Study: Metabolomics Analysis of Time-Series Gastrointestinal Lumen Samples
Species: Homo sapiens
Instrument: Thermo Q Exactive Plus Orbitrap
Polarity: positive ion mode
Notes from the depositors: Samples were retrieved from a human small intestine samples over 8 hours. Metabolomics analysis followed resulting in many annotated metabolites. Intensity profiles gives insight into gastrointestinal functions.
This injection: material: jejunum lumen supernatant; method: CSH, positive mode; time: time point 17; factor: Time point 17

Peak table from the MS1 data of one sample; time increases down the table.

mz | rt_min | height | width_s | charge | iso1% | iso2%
214.036 | 0.03 | 4.1e5 | 5 | - | - | -
149.024 | 0.03 | 1.8e5 | 2 | - | - | -
214.113 | 0.07 | 1.2e5 | 6 | - | - | -
214.030 | 0.08 | 2.7e5 | 5 | - | - | -
214.071 | 0.10 | 1.9e5 | 16 | - | - | -
214.146 | 0.12 | 4.7e5 | 5 | - | - | -
135.102 | 0.13 | 5.2e5 | 11 | - | - | -
214.036 | 0.17 | 3.4e5 | 5 | - | - | -
214.031 | 0.26 | 4.0e5 | 3 | - | - | -
135.102 | 0.28 | 6.8e5 | 3 | - | - | -
214.148 | 0.35 | 5.0e5 | 8 | - | - | -
214.034 | 0.37 | 4.7e5 | 9 | 1 | 11 | -
225.210 | 0.37 | 4.5e5 | 2 | - | - | -
416.214 | 0.37 | 3.8e5 | 1 | - | - | -
236.169 | 0.37 | 3.3e5 | 2 | - | - | -
474.220 | 0.38 | 6.6e5 | 1 | - | - | -
135.102 | 0.38 | 5.8e5 | 5 | - | - | -
480.280 | 0.38 | 5.5e5 | 2 | - | - | -
280.140 | 0.38 | 5.2e5 | 1 | - | - | -
214.031 | 0.38 | 4.1e5 | 6 | - | - | -
186.077 | 0.38 | 3.9e5 | 1 | - | - | -
482.295 | 0.38 | 2.6e5 | 2 | - | - | -
391.221 | 0.38 | 2.5e5 | 1 | - | - | -
184.061 | 0.38 | 2.5e5 | 1 | - | - | -
127.039 | 0.38 | 2.2e5 | 2 | - | - | -
276.145 | 0.38 | 1.7e5 | 2 | - | - | -
528.301 | 0.38 | 1.5e5 | 2 | - | - | -
223.093 | 0.38 | 1.5e5 | 2 | - | - | -
280.265 | 0.38 | 1.4e5 | 10 | - | - | -
354.102 | 0.38 | 1.3e5 | 1 | - | - | -
464.285 | 0.39 | 5.4e5 | 2 | - | - | -
145.050 | 0.39 | 5.0e5 | 2 | - | - | -
297.155 | 0.39 | 4.4e5 | 1 | - | - | -
214.145 | 0.39 | 4.3e5 | 8 | - | - | -
517.332 | 0.39 | 4.0e5 | 2 | - | - | -
462.269 | 0.39 | 3.7e5 | 2 | - | - | -
342.141 | 0.39 | 1.3e5 | 2 | - | - | -
386.148 | 0.39 | 1.2e5 | 2 | - | - | -
245.075 | 0.40 | 5.7e5 | 2 | - | - | -
371.192 | 0.40 | 4.5e5 | 2 | - | - | -
189.074 | 0.40 | 3.6e5 | 2 | - | - | -
182.082 | 0.40 | 3.4e5 | 3 | - | - | -
381.081 | 0.40 | 3.0e5 | 4 | - | - | -
412.211 | 0.40 | 2.7e5 | 3 | - | - | -
350.255 | 0.40 | 2.1e5 | 4 | - | - | -
258.111 | 0.41 | 6.6e5 | 3 | 1 | 11 | -
296.171 | 0.41 | 5.4e5 | 2 | - | - | -
203.053 | 0.41 | 4.3e5 | 2 | - | - | -
158.118 | 0.41 | 3.1e5 | 3 | - | - | -
144.102 | 0.41 | 3.0e5 | 5 | - | - | -
241.204 | 0.41 | 2.5e5 | 1 | - | - | -
172.095 | 0.41 | 2.3e5 | 3 | - | - | -
279.135 | 0.41 | 2.0e5 | 3 | - | - | -
150.113 | 0.41 | 1.9e5 | 3 | - | - | -
185.065 | 0.41 | 1.9e5 | 2 | - | - | -
169.070 | 0.41 | 1.6e5 | 2 | - | - | -
245.101 | 0.41 | 1.4e5 | 2 | - | - | -
293.058 | 0.41 | 1.4e5 | 2 | - | - | -
293.160 | 0.41 | 1.2e5 | 5 | - | - | -
312.193 | 0.41 | 1.1e5 | 2 | - | - | -
232.155 | 0.41 | 7.3e5 | 2 | - | - | -
140.069 | 0.41 | 6.6e5 | 2 | - | - | -
246.171 | 0.41 | 6.5e5 | 5 | - | - | -
188.071 | 0.41 | 5.9e5 | 5 | - | - | -
139.124 | 0.41 | 5.4e5 | 11 | - | - | -
213.125 | 0.41 | 3.9e5 | 3 | - | - | -
215.140 | 0.41 | 3.7e5 | 6 | - | - | -
218.152 | 0.41 | 3.6e5 | 2 | - | - | -
218.140 | 0.41 | 3.4e5 | 2 | - | - | -
134.118 | 0.41 | 3.3e5 | 2 | - | - | -
252.158 | 0.41 | 3.0e5 | 2 | - | - | -
157.098 | 0.41 | 2.7e5 | 2 | - | - | -
261.132 | 0.41 | 2.7e5 | 2 | - | - | -
192.160 | 0.41 | 2.6e5 | 2 | - | - | -
160.134 | 0.41 | 2.6e5 | 2 | - | - | -
249.108 | 0.41 | 2.5e5 | 2 | - | - | -
199.108 | 0.41 | 2.4e5 | 2 | - | - | -
176.067 | 0.41 | 2.3e5 | 2 | - | - | -
139.051 | 0.41 | 2.3e5 | 2 | - | - | -
301.120 | 0.41 | 2.3e5 | 2 | - | - | -
166.073 | 0.41 | 2.2e5 | 4 | - | - | -
153.066 | 0.41 | 2.2e5 | 3 | - | - | -
121.040 | 0.41 | 2.1e5 | 2 | - | - | -
300.203 | 0.41 | 1.8e5 | 4 | - | - | -
268.165 | 0.41 | 1.8e5 | 3 | - | - | -
166.108 | 0.41 | 1.8e5 | 2 | - | - | -
254.162 | 0.41 | 1.7e5 | 2 | - | - | -
158.155 | 0.41 | 1.6e5 | 2 | - | - | -
228.161 | 0.41 | 1.5e5 | 5 | - | - | -
283.176 | 0.41 | 1.1e5 | 2 | - | - | -
239.150 | 0.42 | 6.6e5 | 4 | 1 | 14 | -
152.023 | 0.42 | 4.4e5 | 2 | - | - | -
185.129 | 0.42 | 3.9e5 | 4 | - | - | -
168.124 | 0.42 | 3.9e5 | 3 | - | - | -
179.119 | 0.42 | 3.3e5 | 2 | - | - | -
120.081 | 0.42 | 3.2e5 | 4 | - | - | -
205.098 | 0.42 | 3.0e5 | 5 | - | - | -
364.197 | 0.42 | 3.0e5 | 2 | - | - | -
196.156 | 0.42 | 2.4e5 | 5 | - | - | -
212.150 | 0.42 | 2.3e5 | 4 | - | - | -
